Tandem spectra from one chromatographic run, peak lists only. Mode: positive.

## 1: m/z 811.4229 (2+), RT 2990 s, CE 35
665.769 8
666.573 9
680.088 43
681.046 11
722.625 13
723.580 5
727.978 5
736.557 100
737.475 20
788.120 16
793.563 8
801.650 7
1065.561 8
1164.563 16
1165.582 10
1221.547 8

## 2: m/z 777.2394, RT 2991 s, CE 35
249.092 8
267.051 16
281.106 49
282.180 16
341.175 15
342.193 7
355.039 24
356.068 10
370.950 21
371.964 10
428.891 14
430.040 13
445.034 10
445.957 16
502.400 6
503.018 39
504.107 23
518.573 11
522.118 6
571.322 5
646.272 8
663.432 5
739.646 11
740.682 74
741.635 100
746.216 10
758.544 20
759.415 13

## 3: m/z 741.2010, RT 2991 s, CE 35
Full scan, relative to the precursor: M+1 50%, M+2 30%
281.095 30
429.102 16
473.184 17
488.142 16
501.470 16
503.367 19
553.408 21
558.337 17
574.679 19
576.940 26
577.954 18
587.345 17
592.245 15
593.271 18
626.647 18
627.471 21
690.743 21
694.117 32
697.199 18
698.547 23
705.330 22
712.262 20
722.177 64
722.788 100
723.447 36
724.376 22
725.201 21
726.018 21

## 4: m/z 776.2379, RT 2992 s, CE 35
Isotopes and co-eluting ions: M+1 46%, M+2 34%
248.978 13
251.057 9
267.102 20
281.043 94
297.056 10
325.105 6
341.075 30
355.083 30
370.958 47
388.729 5
429.089 40
444.917 31
502.884 69
518.899 15
553.558 4
645.334 6
702.055 8
739.625 10
740.553 100
757.483 10
758.551 16
759.383 5

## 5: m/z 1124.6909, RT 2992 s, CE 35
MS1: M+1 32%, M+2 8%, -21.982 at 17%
995.611 8
1065.755 36
1066.641 100
1067.626 8
1096.733 4
1105.825 7
1106.668 24

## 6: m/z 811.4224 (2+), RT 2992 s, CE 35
666.016 13
667.009 6
680.046 50
681.051 10
722.687 13
736.584 100
737.515 21
788.102 21
789.004 6
793.188 5
794.077 4
801.792 5
994.505 4
1065.511 7
1066.440 5
1164.541 19
1165.532 10
1221.581 6
1222.648 5

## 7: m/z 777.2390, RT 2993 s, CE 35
248.961 9
250.078 10
265.067 10
267.120 14
281.029 63
282.147 17
297.023 21
325.242 14
341.043 20
341.923 10
355.196 34
356.007 11
371.004 40
371.944 18
429.123 44
430.124 31
445.014 26
446.122 8
502.882 48
503.927 46
519.966 13
656.054 9
702.477 27
739.493 9
740.578 100
741.592 77
758.522 18
759.545 30

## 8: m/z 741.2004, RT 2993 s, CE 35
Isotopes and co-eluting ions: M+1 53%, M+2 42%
281.098 9
337.038 12
341.411 8
457.367 15
472.857 8
488.220 15
500.255 9
505.413 10
547.858 11
551.010 10
574.626 20
575.478 9
592.225 9
595.523 8
627.472 10
649.309 8
655.297 11
665.595 17
679.244 9
683.424 13
694.675 29
695.581 26
708.254 11
710.188 8
722.438 100
723.264 86
724.227 13
725.509 53

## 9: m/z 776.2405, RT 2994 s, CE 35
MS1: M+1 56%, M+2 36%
249.157 4
251.152 5
267.105 18
281.040 69
297.015 13
298.858 4
325.151 10
341.079 18
355.138 32
370.955 39
388.678 6
414.979 5
429.074 59
444.988 24
502.433 7
503.040 57
518.662 14
701.985 5
739.641 22
740.565 100
757.470 8
758.426 6

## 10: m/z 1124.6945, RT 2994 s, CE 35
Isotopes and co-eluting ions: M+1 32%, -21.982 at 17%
995.680 6
1065.672 39
1066.626 100
1067.673 5
1105.664 8
1106.674 26

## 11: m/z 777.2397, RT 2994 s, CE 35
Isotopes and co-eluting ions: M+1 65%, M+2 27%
249.133 8
265.052 19
267.046 14
281.081 58
282.065 23
297.089 9
341.107 20
341.997 16
355.065 18
356.111 24
371.010 28
371.979 19
428.930 46
430.120 31
444.828 25
445.887 17
502.930 51
504.025 39
518.767 14
645.948 18
702.423 13
716.705 12
740.722 100
741.684 54
744.507 8
754.439 9
758.398 35
759.427 31

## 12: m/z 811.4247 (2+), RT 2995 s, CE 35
665.804 7
666.474 7
680.113 45
681.024 8
722.653 12
736.597 100
737.561 16
788.108 16
793.615 7
801.771 6
1065.473 7
1164.601 15
1165.585 9
1221.494 5
1222.531 4

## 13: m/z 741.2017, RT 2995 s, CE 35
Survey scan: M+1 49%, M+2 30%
357.066 6
428.657 10
501.344 6
502.836 6
517.304 7
519.442 6
538.576 11
570.538 11
573.744 9
575.008 17
593.121 19
598.838 7
626.378 16
627.286 12
648.462 22
649.546 19
650.817 8
694.304 9
695.108 15
697.503 10
705.316 7
708.769 12
710.214 7
712.163 6
722.560 100
723.751 69
725.441 25
726.105 6

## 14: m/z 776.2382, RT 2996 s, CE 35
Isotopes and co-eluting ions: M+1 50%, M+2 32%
249.103 7
250.994 7
265.071 5
266.988 18
281.100 100
296.966 15
325.220 8
340.990 23
355.131 44
370.916 53
415.218 5
428.497 7
429.118 63
444.940 50
502.090 4
502.943 87
518.885 21
631.319 5
645.229 6
646.079 7
701.887 10
738.536 5
739.980 46
740.812 79
747.398 5
757.403 11
758.532 16
759.609 5

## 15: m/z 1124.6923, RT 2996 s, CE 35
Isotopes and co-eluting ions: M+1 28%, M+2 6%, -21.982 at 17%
995.588 8
1065.726 57
1066.625 100
1067.707 6
1096.635 4
1105.654 10
1106.636 28

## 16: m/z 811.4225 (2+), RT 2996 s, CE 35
665.815 5
666.572 8
679.911 26
680.571 27
722.391 7
723.076 6
736.588 100
737.505 17
788.154 19
793.107 7
793.996 4
801.632 5
1065.434 7
1164.562 18
1165.510 9
1221.566 6

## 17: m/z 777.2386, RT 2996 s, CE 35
265.122 11
266.961 14
281.071 66
282.082 20
284.853 8
296.992 15
341.006 27
342.273 9
355.224 30
356.202 8
359.197 7
370.994 28
371.979 19
415.408 9
428.926 41
430.075 13
444.968 24
445.772 6
502.740 62
503.809 31
519.838 7
525.319 9
553.812 7
702.811 7
740.479 100
741.537 84
758.491 21
759.547 10

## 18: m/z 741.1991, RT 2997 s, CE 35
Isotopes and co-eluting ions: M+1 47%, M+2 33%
281.065 22
399.802 13
427.254 20
501.377 33
502.446 13
514.412 27
523.480 16
553.819 15
561.808 15
567.385 19
575.564 16
593.331 29
627.454 17
637.127 18
647.623 17
648.721 28
677.362 17
680.526 31
684.175 14
694.666 46
698.556 24
704.694 39
705.713 19
708.675 36
722.551 82
723.440 100
724.747 55
725.540 51

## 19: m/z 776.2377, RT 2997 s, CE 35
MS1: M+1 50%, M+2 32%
249.124 7
251.015 4
265.070 14
267.076 16
281.083 100
296.827 16
298.706 7
325.151 14
341.064 39
355.122 31
370.445 5
371.068 41
414.995 5
429.068 62
444.959 31
502.882 79
518.815 18
702.187 5
740.037 41
740.683 88
758.434 7

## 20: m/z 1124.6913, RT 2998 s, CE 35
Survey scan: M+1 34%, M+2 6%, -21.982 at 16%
994.576 5
995.626 7
1038.629 5
1065.622 70
1066.626 100
1067.612 7
1105.771 18
1106.704 22

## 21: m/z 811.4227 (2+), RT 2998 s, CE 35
666.045 15
680.098 48
680.995 12
722.605 12
727.898 4
736.583 100
737.536 21
788.118 18
788.982 5
793.294 10
801.673 6
1065.533 9
1164.522 19
1165.564 12
1221.591 7
1222.573 5

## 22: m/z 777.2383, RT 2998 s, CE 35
249.103 5
251.141 7
267.069 14
281.143 65
282.160 22
341.075 17
341.983 7
355.240 28
356.195 8
371.021 34
371.859 16
388.833 7
429.023 55
429.943 23
444.804 26
445.989 11
502.777 54
503.873 23
518.991 8
537.601 5
702.434 15
717.025 5
730.608 6
739.789 14
740.644 100
741.682 47
758.224 6
759.050 26

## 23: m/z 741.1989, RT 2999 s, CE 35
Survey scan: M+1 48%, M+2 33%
281.117 28
338.790 16
427.158 13
487.505 32
488.553 10
493.674 18
502.224 16
517.848 12
538.302 11
543.240 12
554.280 12
555.067 16
573.031 14
593.051 13
608.607 13
611.498 11
626.536 17
635.036 10
637.979 13
639.412 10
683.458 21
704.601 12
705.721 12
709.639 12
722.426 100
723.483 51
724.368 19
725.128 31

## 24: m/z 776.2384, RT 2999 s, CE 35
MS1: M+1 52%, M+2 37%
249.112 12
251.116 7
265.070 9
267.025 20
281.009 83
297.056 12
325.095 8
341.001 26
355.203 23
370.941 51
415.024 6
428.458 6
429.150 44
445.059 32
502.397 13
503.016 53
518.727 18
701.894 6
729.730 5
739.635 20
740.624 100
757.461 14
758.491 11
759.476 6

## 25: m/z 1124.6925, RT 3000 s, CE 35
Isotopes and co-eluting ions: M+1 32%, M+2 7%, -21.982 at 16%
994.578 5
995.532 8
1038.646 4
1065.628 53
1066.593 100
1067.668 8
1105.641 12
1106.617 28

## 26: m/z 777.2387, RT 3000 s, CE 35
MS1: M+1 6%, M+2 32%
249.195 7
251.179 8
267.074 16
281.141 68
282.144 35
297.178 7
325.240 11
341.087 17
355.043 22
355.978 8
371.010 25
429.050 35
430.042 16
445.014 37
502.880 40
503.962 31
519.009 6
520.260 6
646.006 6
690.140 7
702.190 17
739.286 7
740.047 29
740.850 100
741.702 38
754.059 8
758.490 16
759.573 12

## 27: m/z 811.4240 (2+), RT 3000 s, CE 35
308.305 5
666.035 18
667.070 6
680.102 79
681.035 15
722.628 21
723.661 6
727.857 10
736.309 92
737.025 100
738.000 8
788.033 27
788.940 7
793.230 13
794.071 8
801.694 11
994.383 4
1065.427 12
1066.585 9
1164.555 30
1165.529 15
1166.539 5
1221.584 12
1222.582 8

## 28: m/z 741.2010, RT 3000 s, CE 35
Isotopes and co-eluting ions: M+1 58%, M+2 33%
281.054 19
415.169 18
434.523 12
455.223 12
488.143 19
500.426 21
507.423 10
517.359 16
518.670 18
558.739 16
574.278 20
575.350 12
591.505 27
593.192 28
627.562 16
636.415 12
648.369 14
655.457 10
679.542 11
683.375 16
693.911 31
695.306 30
697.916 16
713.541 10
722.615 100
723.476 94
724.620 14
725.341 16

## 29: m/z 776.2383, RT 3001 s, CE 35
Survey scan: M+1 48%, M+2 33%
249.002 7
250.981 7
265.061 11
267.066 20
281.155 100
296.881 11
298.754 8
325.193 5
341.062 27
355.173 36
370.447 8
371.113 46
415.152 6
429.070 57
444.894 40
502.808 78
518.810 18
645.752 6
702.043 10
730.123 5
739.375 12
739.977 23
740.682 90
757.617 11
758.702 10
759.560 10

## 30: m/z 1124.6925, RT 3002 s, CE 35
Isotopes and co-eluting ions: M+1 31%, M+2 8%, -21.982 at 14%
994.613 5
995.615 8
1038.678 5
1065.690 54
1066.656 100
1067.735 8
1105.659 11
1106.678 27

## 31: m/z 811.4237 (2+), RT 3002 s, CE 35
666.081 12
680.073 49
681.027 11
722.317 7
723.148 8
727.648 5
736.579 100
737.587 22
787.778 11
788.536 13
793.147 8
802.012 5
1065.451 6
1066.514 5
1164.511 14
1165.475 10
1221.619 7

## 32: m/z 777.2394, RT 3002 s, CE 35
249.031 12
251.124 13
265.040 7
266.733 24
268.038 8
269.175 10
281.118 89
282.146 36
287.354 7
297.008 10
341.153 17
342.103 16
355.120 30
355.970 11
371.029 50
372.141 17
428.883 38
430.020 34
445.058 31
502.922 69
503.927 29
519.131 12
732.341 7
740.206 58
740.817 71
741.695 100
758.612 26
759.481 20

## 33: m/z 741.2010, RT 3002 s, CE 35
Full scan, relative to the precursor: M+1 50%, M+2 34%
281.141 31
371.161 26
436.903 19
476.848 13
488.189 22
489.290 16
502.478 13
517.480 26
549.435 13
553.671 18
558.931 18
575.387 20
592.929 21
626.682 28
627.411 24
637.081 17
648.853 14
654.263 27
655.639 15
666.818 13
673.429 14
694.655 20
708.849 16
722.456 100
723.380 91
724.397 13
725.294 28
726.408 13

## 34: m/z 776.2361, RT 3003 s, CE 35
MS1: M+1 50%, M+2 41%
249.118 8
250.972 8
265.153 6
267.072 19
281.079 93
296.977 13
325.102 13
341.071 27
355.030 33
371.016 29
388.293 6
414.992 7
428.977 54
444.987 27
502.247 8
502.999 62
518.845 15
645.328 11
701.891 14
729.198 6
730.343 9
739.713 24
740.489 100
757.481 13
758.482 10
759.370 7
760.630 4

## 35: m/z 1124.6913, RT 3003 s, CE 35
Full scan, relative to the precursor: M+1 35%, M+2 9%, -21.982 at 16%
995.666 6
1065.645 22
1066.637 100
1067.688 6
1096.637 4
1105.764 6
1106.680 22

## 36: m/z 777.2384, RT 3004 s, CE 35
267.084 11
281.024 96
282.108 15
285.033 10
340.932 24
355.118 33
356.031 11
371.048 57
372.149 22
429.097 46
429.997 43
444.977 33
446.077 26
502.832 45
503.939 54
518.810 12
552.917 10
570.739 10
645.973 17
702.290 25
730.448 11
731.564 12
740.130 31
740.971 100
741.791 80
753.901 16
758.699 42
759.491 25

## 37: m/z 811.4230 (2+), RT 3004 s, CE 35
308.173 5
665.793 12
666.669 13
679.865 52
680.507 41
722.621 24
723.474 6
727.802 7
736.306 99
737.029 100
737.905 6
787.874 16
788.625 22
793.647 12
794.666 5
801.880 11
994.468 9
995.569 5
1065.510 14
1066.548 7
1164.516 33
1165.574 18
1166.652 5
1221.593 11
1222.551 8

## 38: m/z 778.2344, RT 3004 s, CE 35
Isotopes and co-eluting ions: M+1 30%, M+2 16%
250.889 13
267.196 18
268.770 10
281.099 66
282.147 23
283.120 30
340.992 22
355.175 17
356.133 10
357.003 23
371.001 13
372.366 29
428.961 21
430.216 30
431.091 31
444.966 17
445.720 17
502.954 26
503.930 24
504.909 59
520.897 24
618.433 10
703.807 11
740.471 14
741.609 65
742.512 100
759.543 56
760.703 40

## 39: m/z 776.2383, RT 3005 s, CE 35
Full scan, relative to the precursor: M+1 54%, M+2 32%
249.014 9
251.035 7
265.070 6
267.061 15
280.990 81
297.026 8
325.069 14
341.012 30
355.080 27
370.923 46
415.003 7
429.028 52
444.836 34
502.159 7
502.861 69
518.881 19
701.838 11
724.375 5
739.229 14
739.854 15
740.620 100
754.123 4
758.536 6
759.596 6

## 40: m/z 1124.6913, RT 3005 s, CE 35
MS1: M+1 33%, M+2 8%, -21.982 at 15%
994.630 4
995.599 7
1038.685 5
1065.640 47
1066.618 100
1067.683 7
1105.684 12
1106.694 25

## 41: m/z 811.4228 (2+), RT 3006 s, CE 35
666.117 14
680.070 47
681.010 10
722.679 14
723.488 4
736.567 100
737.484 20
788.097 20
789.073 6
793.734 9
801.726 6
1065.527 9
1066.515 5
1164.569 17
1165.554 9
1221.565 7
1222.621 5

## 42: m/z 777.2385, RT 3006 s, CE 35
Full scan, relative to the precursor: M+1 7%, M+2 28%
251.123 12
267.011 12
281.097 95
282.120 29
342.183 16
355.253 26
356.217 23
370.925 40
372.103 34
428.956 53
430.097 18
444.928 28
446.100 32
502.948 65
503.836 50
518.906 18
524.435 14
553.750 25
702.666 28
731.494 18
739.301 23
740.529 50
741.376 100
742.019 19
745.623 12
754.561 14
758.405 25
759.546 14

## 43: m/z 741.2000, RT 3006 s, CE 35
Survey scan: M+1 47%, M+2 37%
247.146 16
444.215 15
483.276 13
499.053 27
513.311 23
517.343 19
549.003 14
553.425 26
574.302 31
577.076 23
593.407 16
627.409 18
648.510 18
655.195 15
663.041 18
676.524 13
681.744 15
683.475 21
694.798 54
696.074 45
697.247 21
699.560 28
708.716 13
709.426 23
722.510 97
723.504 100
724.833 32
731.289 17

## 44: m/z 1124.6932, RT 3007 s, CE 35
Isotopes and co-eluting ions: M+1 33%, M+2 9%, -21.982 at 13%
995.616 7
1065.623 64
1066.630 100
1067.565 5
1105.682 15
1106.655 25

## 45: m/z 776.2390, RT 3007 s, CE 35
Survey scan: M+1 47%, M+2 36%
249.137 7
251.042 7
265.048 12
266.939 18
281.174 100
284.903 5
296.780 13
325.182 5
341.001 27
355.057 34
371.085 38
388.722 11
415.203 5
428.960 47
444.889 44
502.843 72
508.510 5
518.763 13
553.553 9
702.164 18
729.325 5
730.697 5
739.433 9
740.175 44
740.818 63
757.576 7
758.583 10
759.468 6

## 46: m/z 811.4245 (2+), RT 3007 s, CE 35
666.200 11
680.114 51
681.058 8
722.663 12
727.698 5
736.593 100
737.588 20
787.856 6
788.583 13
793.129 7
794.085 6
801.760 7
1065.471 8
1066.548 4
1164.530 17
1165.580 10
1221.530 6
1222.599 5

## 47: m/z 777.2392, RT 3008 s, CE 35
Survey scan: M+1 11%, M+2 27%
267.029 13
268.014 12
281.094 42
282.119 25
296.972 9
326.024 12
340.959 9
355.107 28
356.100 20
371.015 24
371.933 9
429.100 32
430.087 31
445.022 12
445.939 12
502.839 51
503.849 36
519.763 14
646.067 16
650.219 9
702.634 22
740.338 69
741.421 100
744.594 12
745.972 8
754.288 8
758.609 45
759.527 22

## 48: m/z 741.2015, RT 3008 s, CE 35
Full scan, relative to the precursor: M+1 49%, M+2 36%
281.156 17
337.047 18
429.139 13
436.310 16
504.149 10
553.895 12
562.428 10
574.282 10
575.406 11
593.293 16
613.005 19
627.774 10
648.500 22
668.062 14
677.471 15
683.485 13
694.320 24
695.331 33
697.032 21
697.642 15
704.606 15
708.651 17
709.469 12
710.562 14
722.556 66
723.494 100
724.272 28
725.434 28

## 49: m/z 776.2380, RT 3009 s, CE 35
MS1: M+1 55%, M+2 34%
223.195 4
249.079 13
251.185 7
265.055 11
267.090 24
281.171 100
296.888 11
324.988 10
341.015 27
355.044 34
370.949 46
388.436 5
415.089 5
429.007 52
444.843 33
502.899 73
518.842 18
553.414 7
645.520 4
701.943 5
739.970 42
740.590 83
757.496 7
758.451 8

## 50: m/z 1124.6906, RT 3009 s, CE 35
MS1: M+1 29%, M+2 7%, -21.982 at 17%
994.551 4
995.615 10
1038.718 5
1065.831 60
1066.673 100
1067.623 9
1105.673 10
1106.663 29

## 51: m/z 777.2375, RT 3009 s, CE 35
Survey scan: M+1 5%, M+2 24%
264.973 11
281.030 63
282.257 34
340.826 21
355.011 37
356.113 19
371.035 37
371.898 26
429.062 40
430.039 27
445.135 21
446.034 28
502.863 42
503.823 42
592.477 13
631.926 11
702.427 14
703.329 13
727.746 13
731.851 10
739.734 27
740.647 65
741.616 100
747.371 12
753.862 11
758.510 26
759.347 27
760.002 13

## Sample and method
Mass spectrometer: LTQ-FT (Thermo Fisher Scientific)
Sample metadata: blank injection
Dataset: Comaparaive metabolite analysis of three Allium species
